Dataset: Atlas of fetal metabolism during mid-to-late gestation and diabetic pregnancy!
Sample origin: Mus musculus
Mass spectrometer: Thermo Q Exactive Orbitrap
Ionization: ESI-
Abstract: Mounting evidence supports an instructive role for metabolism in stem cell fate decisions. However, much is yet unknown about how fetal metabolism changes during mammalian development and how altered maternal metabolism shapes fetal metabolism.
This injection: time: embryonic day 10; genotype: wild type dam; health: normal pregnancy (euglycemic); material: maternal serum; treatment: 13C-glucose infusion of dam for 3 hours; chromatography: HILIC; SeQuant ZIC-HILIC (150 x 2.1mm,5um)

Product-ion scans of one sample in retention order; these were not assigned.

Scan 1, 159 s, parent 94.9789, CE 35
strong (>30%): 76.9684 94.9789

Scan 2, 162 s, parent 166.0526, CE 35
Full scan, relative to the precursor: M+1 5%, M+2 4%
strong (>30%): 81.9514
medium (5-30%): 71.0119 81.9593 103.9641 125.0589 125.0955 153.0041

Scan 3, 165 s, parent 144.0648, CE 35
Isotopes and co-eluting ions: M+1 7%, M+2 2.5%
strong (>30%): 59.0121 62.9779 69.1019 87.0071 87.0435 102.0166 102.0543

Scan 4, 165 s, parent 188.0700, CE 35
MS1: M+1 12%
strong (>30%): 59.0123 109.0278
medium (5-30%): 79.9557 102.0543 116.0489 142.0644 144.0439 144.0803 188.0701
weak (<5%): 74.0231

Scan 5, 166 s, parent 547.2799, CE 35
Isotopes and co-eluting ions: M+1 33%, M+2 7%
strong (>30%): 485.2800
weak (<5%): 53.9214

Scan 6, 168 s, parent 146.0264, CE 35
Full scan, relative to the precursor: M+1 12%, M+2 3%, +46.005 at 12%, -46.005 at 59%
strong (>30%): 57.0329 59.0122 71.0488 74.0381 83.0484 85.0281 87.0070 108.0999 129.0548

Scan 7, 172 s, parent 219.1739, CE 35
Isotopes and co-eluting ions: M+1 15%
strong (>30%): 219.1739
weak (<5%): 219.0892 219.1156 219.1970 219.2182 219.2692

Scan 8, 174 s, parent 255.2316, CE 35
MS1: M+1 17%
strong (>30%): 255.2313
weak (<5%): 255.1119 255.1736 255.2761

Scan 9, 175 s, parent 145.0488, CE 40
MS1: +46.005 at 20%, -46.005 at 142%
strong (>30%): 59.0125 66.0038 71.0488 78.0096 87.0074 87.0434

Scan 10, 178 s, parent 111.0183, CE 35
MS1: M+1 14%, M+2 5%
strong (>30%): 111.0183
weak (<5%): 67.0173

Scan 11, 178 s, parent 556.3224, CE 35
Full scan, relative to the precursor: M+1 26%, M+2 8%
strong (>30%): 78.9573 152.9941 255.2315
medium (5-30%): 96.9678 124.9991 180.0175 409.2337
weak (<5%): 111.9551 163.0146

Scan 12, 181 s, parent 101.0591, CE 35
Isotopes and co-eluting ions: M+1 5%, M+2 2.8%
strong (>30%): 56.9942 60.9915 101.0591
weak (<5%): 73.0278 99.0411
